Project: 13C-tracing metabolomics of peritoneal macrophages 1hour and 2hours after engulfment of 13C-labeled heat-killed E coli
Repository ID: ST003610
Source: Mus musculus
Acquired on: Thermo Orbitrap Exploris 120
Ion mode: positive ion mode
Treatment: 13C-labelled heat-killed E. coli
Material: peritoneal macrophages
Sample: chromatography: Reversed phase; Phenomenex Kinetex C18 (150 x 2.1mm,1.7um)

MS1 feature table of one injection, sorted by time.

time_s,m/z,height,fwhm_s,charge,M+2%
118,101.071,6.1e4,2,-,-
118,365.193,5.7e4,5,-,-
118,401.246,5.0e4,7,-,-
118,141.091,4.9e4,10,-,-
118,245.211,1.9e5,4,1,-
118,425.215,1.7e5,21,-,-
118,388.306,1.5e5,1,-,-
118,186.222,7.8e4,2,-,-
118,383.204,5.3e4,10,-,-
118,237.146,4.7e4,4,-,-
118,277.141,4.3e4,3,-,-
118,227.201,3.6e5,3,1,-
118,399.764,3.5e5,11,2,-
118,525.375,2.3e5,10,-,-
118,215.164,1.3e5,2,-,-
118,344.280,1.2e5,1,-,-
118,267.193,1.1e5,3,-,-
118,179.143,6.6e4,4,-,-
118,547.357,4.5e4,5,-,-
118,803.501,4.3e4,9,-,-
118,435.306,4.1e4,5,-,-
119,343.295,4.3e5,2,1,-
119,288.290,1.1e5,2,-,-
119,354.932,8.7e4,21,-,-
119,213.110,5.6e4,2,-,-
119,365.278,2.5e5,2,1,-
119,214.180,1.3e5,2,-,-
119,197.154,1.0e5,6,-,-
119,236.162,8.8e4,2,-,-
119,244.264,6.5e4,2,-,-
119,216.141,2.4e5,10,-,-
119,227.164,9.1e4,3,-,-
119,99.081,7.3e4,3,-,-
119,508.376,7.0e4,11,-,-
119,364.269,6.2e4,7,-,-
119,311.147,5.2e4,6,-,-
119,298.274,4.9e4,2,-,-
119,258.279,4.5e4,1,-,-
119,249.221,4.5e4,5,-,-
119,339.141,4.4e4,1,-,-
119,246.152,4.6e5,2,1,-
119,546.353,1.1e5,8,-,-
119,415.194,6.6e4,1,-,-
119,383.259,5.4e4,8,-,-
119,410.239,5.0e4,1,-,-
119,442.338,4.5e4,2,-,-
119,446.239,4.2e4,1,-,-
119,338.267,4.1e4,2,-,-
120,163.112,4.4e5,2,1,-
120,414.321,8.0e4,2,-,-
120,231.251,5.1e4,1,-,-
120,293.211,4.4e4,8,-,-
120,349.199,4.3e4,5,-,-
120,316.285,4.3e4,2,-,-
120,299.110,4.0e5,2,1,-
120,213.600,1.5e5,2,-,-
120,234.114,1.1e5,1,-,-
120,235.114,1.1e5,2,-,-
120,214.601,1.0e5,2,-,-
120,426.194,6.5e4,2,-,-
120,385.167,5.7e4,1,-,-
120,387.168,5.1e4,1,-,-
120,165.127,4.8e4,2,-,-
120,346.259,4.8e4,8,-,-
120,381.188,4.6e4,8,-,-
120,370.295,4.1e4,2,-,-
120,223.988,6.6e5,36,-,-
120,277.128,1.7e5,2,-,-
120,375.212,1.4e5,2,-,-
120,322.186,1.2e5,2,-,-
120,348.274,1.0e5,2,-,-
120,185.117,9.6e4,2,-,-
120,369.225,8.7e4,10,-,-
120,195.138,8.6e4,4,-,-
120,369.204,7.9e4,1,-,-
120,428.194,7.7e4,2,-,-
120,426.171,6.2e4,2,-,-
120,225.185,5.7e4,12,-,-
120,683.471,5.6e4,1,-,-
120,235.130,5.5e4,3,-,-
120,203.091,4.6e4,1,-,-
120,157.122,4.4e4,14,-,-
120,313.237,1.1e6,2,1,-
120,388.277,2.0e5,2,-,-
120,277.216,1.5e5,2,-,-
120,443.240,1.5e5,2,-,-
120,401.266,1.4e5,11,-,-
120,327.141,1.0e5,2,-,-
120,376.306,9.9e4,2,-,-
120,526.314,7.2e4,13,-,-
120,155.107,6.3e4,6,-,-
120,544.346,4.8e4,5,-,-
120,703.612,4.6e4,4,-,-
121,450.343,2.4e5,2,1,-
121,369.263,1.1e5,2,-,-
121,418.374,1.0e5,11,-,-
121,340.230,5.9e4,1,-,-
121,440.446,5.7e4,14,-,-
121,470.309,5.2e4,1,-,-
121,381.243,4.6e4,9,-,-
121,369.352,4.2e4,13,-,-
121,85.076,7.4e5,2,-,-
121,302.305,4.3e5,2,1,-
121,412.415,1.4e5,15,-,-
121,103.087,1.1e5,1,-,-
121,351.214,1.0e5,10,-,-
121,318.300,7.9e4,2,-,-
121,385.274,7.6e4,15,-,-
121,136.022,6.8e4,4,-,-
121,224.992,4.7e4,17,-,-
121,404.244,4.6e4,8,-,-
121,480.309,4.5e4,2,-,-
121,396.392,1.1e5,15,-,-
121,343.267,5.8e4,20,-,-
121,393.298,4.7e4,9,-,-
121,404.743,4.5e4,9,-,-
121,293.172,4.2e4,2,-,-
121,526.294,4.1e4,2,-,-
121,272.258,3.8e5,2,1,-
121,417.370,2.9e5,13,-,-
121,397.325,1.7e5,10,-,-
121,155.143,1.1e5,6,-,-
121,241.216,9.0e4,4,-,-
121,224.988,7.3e4,33,-,-
121,294.240,6.6e4,2,-,-
121,385.183,6.6e4,3,-,-
122,69.070,1.8e5,1,-,-
122,261.110,1.2e5,2,-,-
122,143.143,9.8e4,2,-,-
122,425.251,4.4e4,3,-,-
122,399.348,4.1e4,3,-,-
122,228.196,8.0e5,2,1,-
122,250.178,5.8e5,2,1,-
122,416.337,4.2e5,2,1,-
122,337.235,8.4e4,6,-,-
122,211.169,7.5e4,7,-,-
122,426.218,5.0e4,16,-,-
122,282.279,2.5e5,2,1,-
122,140.068,9.1e4,9,-,-
122,270.316,8.0e4,1,-,-
122,99.014,7.6e4,2,-,-
122,265.177,4.2e4,3,-,-
123,372.311,1.0e6,1,1,-
123,300.290,7.7e5,2,1,-
123,173.154,6.2e4,6,-,-
123,340.357,5.4e4,4,-,-
123,726.059,4.9e4,5,-,-
123,294.939,4.4e4,4,-,-
123,133.101,4.1e4,2,-,-
123,191.164,1.6e5,2,-,-
123,374.326,4.8e4,1,-,-
123,223.064,1.2e5,2,-,-
123,793.543,7.0e4,5,-,-
123,409.162,1.8e5,2,-,-
123,387.180,1.2e5,1,-,-
123,626.258,7.7e4,4,-,-
123,135.081,5.0e4,2,-,-
123,214.253,4.9e4,5,-,-
123,616.177,4.9e4,5,-,-
124,284.295,5.4e5,3,1,-
124,301.075,2.9e5,2,-,-
124,442.353,1.6e5,2,-,-
124,404.207,1.1e5,1,-,-
124,339.289,4.8e4,11,-,-
124,153.127,4.6e4,17,-,-
124,223.169,4.3e4,6,-,-
124,195.174,4.3e4,1,-,-
124,861.532,4.0e4,4,-,-
124,151.075,2.6e5,2,-,-
124,398.327,2.4e5,2,1,-
124,203.201,1.9e5,2,-,-
124,210.185,8.2e4,2,-,-
124,342.373,8.1e4,5,-,-
124,185.190,7.7e4,2,-,-
124,407.848,1.5e5,22,-,-
124,375.212,1.4e5,2,-,-
124,376.306,1.4e5,2,-,-
124,192.138,1.4e5,2,-,-
124,277.216,1.3e5,2,-,-
124,369.204,1.2e5,2,-,-
124,348.274,1.0e5,2,-,-
124,185.154,8.0e4,2,-,-
124,387.168,7.7e4,1,-,-
124,185.117,7.6e4,2,-,-
124,470.309,7.4e4,2,-,-
124,385.167,7.3e4,1,-,-
124,211.133,6.6e4,3,-,-
124,99.014,5.9e4,4,-,-
124,335.219,5.9e4,12,-,-
124,303.309,5.4e4,2,-,-
124,784.514,5.0e4,13,-,-
124,167.143,4.2e4,4,-,-
124,344.289,3.6e5,18,-,-
124,448.342,1.9e5,2,1,-
124,767.435,1.7e5,1,1,-
124,260.168,1.1e5,2,-,-
124,704.010,6.9e4,6,-,-
124,836.544,6.4e4,23,-,-
124,397.259,5.2e4,1,-,-
124,165.091,4.3e4,1,-,-
124,169.159,4.3e4,5,-,-
124,239.201,4.2e4,6,-,-
125,341.196,1.4e5,2,-,-
125,285.133,7.7e4,1,-,-
125,502.499,5.5e4,15,-,-
125,414.285,4.4e4,1,-,-
125,424.342,2.1e5,2,1,-
125,140.082,1.8e5,2,-,-
125,163.098,6.5e4,4,-,-
125,480.441,5.2e4,19,-,-
125,837.678,5.1e4,2,-,-
125,754.061,5.1e4,2,-,-
125,243.196,4.9e4,3,-,-
125,813.685,8.3e5,24,-,-
125,371.327,7.7e5,2,1,-
125,78.175,4.6e5,20,-,-
125,393.309,3.3e5,2,1,-
125,546.488,2.9e5,12,1,-
125,78.287,2.0e5,19,-,-
125,785.590,1.8e5,19,-,-
125,701.560,1.8e5,15,-,-
125,184.073,1.5e5,20,-,-
125,255.232,1.5e5,7,-,-
125,386.327,1.2e5,2,-,-
125,258.279,1.1e5,3,-,-
125,721.594,1.1e5,20,1,-
125,225.149,7.4e4,2,-,-
125,78.505,7.2e4,18,-,-
125,833.651,6.7e4,43,1,-
125,83.730,5.0e4,21,-,-
125,408.354,4.8e4,4,-,-
125,856.583,4.5e4,4,-,-
125,772.586,4.2e4,6,-,-
125,169.122,4.2e4,3,-,-
126,83.060,9.6e5,4,-,-
126,124.087,7.0e5,3,-,-
126,113.071,5.7e5,4,-,-
126,110.071,3.2e5,2,-,-
126,99.056,2.9e5,2,-,-
126,112.087,1.4e5,3,-,-
126,101.035,1.3e5,2,-,-
126,115.050,1.0e5,4,-,-
126,97.076,1.0e5,3,-,-
126,76.039,9.6e4,4,-,-
126,122.071,8.9e4,2,-,-
126,719.578,6.6e4,15,-,-
126,225.196,5.8e4,2,-,-
126,179.093,5.6e4,3,-,-
126,151.098,5.4e4,3,-,-
126,496.472,5.2e4,6,-,-
126,123.079,4.8e4,3,-,-
126,109.076,4.6e4,2,-,-
126,602.273,4.5e4,3,-,-
126,95.061,4.4e4,1,-,-
126,169.145,4.3e4,3,-,-
126,474.400,4.1e4,5,-,-
126,352.291,8.6e5,21,2,-
126,101.071,3.4e5,2,-,-
126,327.008,3.3e5,1,-,-
126,331.002,1.2e5,2,-,-
126,311.185,1.0e5,2,-,-
126,299.183,9.1e4,2,-,-
126,99.092,5.8e4,3,-,-
126,165.113,5.8e4,3,-,-
126,740.549,5.0e4,1,-,-
126,754.566,3.2e5,22,-,-
126,329.005,2.9e5,1,-,-
126,83.618,1.2e5,22,-,-
126,199.180,1.0e5,2,-,-
126,702.563,8.8e4,10,-,-
126,681.496,8.6e4,3,-,-
126,550.278,7.8e4,5,-,-
126,344.790,7.2e4,14,-,-
126,790.574,6.7e4,6,-,-
126,719.629,5.1e4,8,-,-
126,683.973,4.9e4,2,-,-
126,704.525,4.7e4,5,-,-
126,159.151,4.0e4,1,-,-
126,722.512,4.0e4,3,-,-
126,130.159,8.3e5,10,-,-
126,395.388,4.0e5,14,-,-
126,398.340,2.6e5,25,2,-
126,209.154,1.2e5,4,-,-
126,764.523,4.8e4,9,-,-
127,298.347,2.3e5,2,-,-
127,767.435,2.2e5,2,-,-
127,815.698,1.7e5,24,1,-
127,787.669,6.5e4,22,-,-
127,279.232,6.3e4,16,-,-
127,273.242,6.2e4,6,-,-
127,821.626,5.9e4,17,-,-
127,452.249,5.8e4,2,-,-
127,702.544,5.7e4,9,-,-
127,554.273,1.4e5,3,1,-
127,256.582,1.1e5,2,-,-
127,572.359,9.8e4,2,-,-
127,399.349,5.6e4,3,-,-
127,860.617,4.4e4,7,-,-
127,483.249,1.0e6,2,1,-
127,281.138,6.4e5,2,1,-
127,867.372,5.2e5,1,1,23
127,119.084,2.7e5,2,-,-
127,295.118,2.6e5,2,-,-
127,397.201,2.4e5,3,1,-
127,135.080,1.6e5,2,-,-
127,94.600,1.5e5,1,-,-
127,119.086,1.4e5,3,-,-
127,299.149,1.3e5,2,-,-
127,531.274,1.2e5,1,-,-
127,555.318,1.1e5,1,-,-
127,172.170,1.1e5,2,-,-
127,255.582,1.1e5,2,-,-
127,681.996,1.0e5,5,-,-
127,151.112,8.5e4,3,-,-
127,103.803,6.8e4,2,-,-
127,108.060,5.7e4,1,-,-
127,109.299,5.2e4,1,-,-
127,429.399,5.0e4,1,-,-
127,295.190,2.0e5,2,-,-
127,330.337,1.7e5,2,-,-
127,476.265,1.3e5,2,-,-
127,549.380,1.1e5,2,2,-
127,462.248,1.1e5,2,-,-
127,271.188,1.0e5,2,-,-
127,235.069,9.4e4,2,-,-
127,488.301,8.1e4,3,-,-
127,527.275,7.1e4,2,-,-
127,472.269,6.7e4,3,-,-
127,790.537,6.0e4,16,-,-
127,406.840,5.9e4,19,-,-
127,255.195,5.5e4,3,-,-
127,177.127,5.5e4,2,-,-
127,235.133,5.5e4,1,-,-
127,728.562,5.1e4,10,-,-
127,593.406,4.1e4,2,-,-
127,692.559,4.0e4,6,-,-
128,458.254,5.8e5,3,1,-
128,811.669,3.8e5,23,-,-
128,527.367,2.2e5,2,2,-
128,446.254,2.0e5,2,1,-
128,747.610,1.8e5,23,1,-
128,505.181,1.6e5,2,-,-
128,501.296,1.6e5,2,-,-
128,473.265,1.5e5,3,-,-
128,540.307,1.4e5,2,-,-
128,529.844,1.2e5,1,-,-
128,542.323,9.9e4,3,-,-
128,444.238,7.4e4,2,-,-
128,571.393,6.5e4,1,-,-
128,748.528,5.5e4,15,-,-
128,200.201,4.8e4,8,-,-
128,495.152,4.6e4,2,-,-
128,505.353,3.1e5,2,1,-
128,507.831,1.6e5,1,2,-
128,545.286,1.4e5,3,-,-
128,455.165,1.2e5,2,-,-
128,444.369,1.0e5,2,-,-
128,530.324,1.0e5,6,-,-
128,515.275,8.5e4,2,-,-
128,335.306,7.8e4,14,-,-
128,755.569,7.0e4,8,-,-
128,207.174,5.4e4,16,-,-
128,385.333,4.8e4,2,-,-
128,253.216,4.7e4,5,-,-
128,729.591,4.5e4,5,-,-
128,483.340,4.9e5,2,2,-
128,814.547,1.8e5,2,1,-
128,76.039,1.4e5,6,-,-
128,718.573,1.2e5,19,-,-
128,378.212,6.8e4,4,-,-
128,414.389,6.6e4,2,-,-
128,82.048,4.6e4,4,-,-
128,578.273,3.9e5,5,1,-
128,201.185,3.1e5,2,-,-
128,485.818,2.4e5,2,2,-
128,416.396,2.0e5,2,-,-
128,183.174,9.1e4,5,-,-
128,422.324,6.4e4,2,-,-
128,538.387,4.9e4,4,-,-
128,904.621,4.2e4,1,-,-
129,439.314,6.0e5,2,2,-
129,461.327,5.9e5,2,2,-
129,441.792,3.5e5,2,2,-
129,719.542,3.1e5,24,1,-
129,463.805,2.9e5,2,2,-
129,300.290,2.5e5,2,-,-
129,659.482,2.4e5,4,2,-
129,253.264,2.0e5,7,-,-
129,526.293,1.9e5,2,1,-
129,860.594,1.5e5,2,1,-
129,661.960,8.3e4,6,2,-
129,373.295,6.6e4,2,-,-
129,600.255,4.8e4,3,-,-
129,814.634,4.7e4,8,-,-
129,792.554,4.7e4,7,-,-
129,682.488,4.5e4,1,-,-
129,726.059,4.0e4,2,-,-
129,417.301,3.7e5,2,2,-
129,419.779,3.1e5,2,2,-
129,381.330,2.0e5,26,-,-
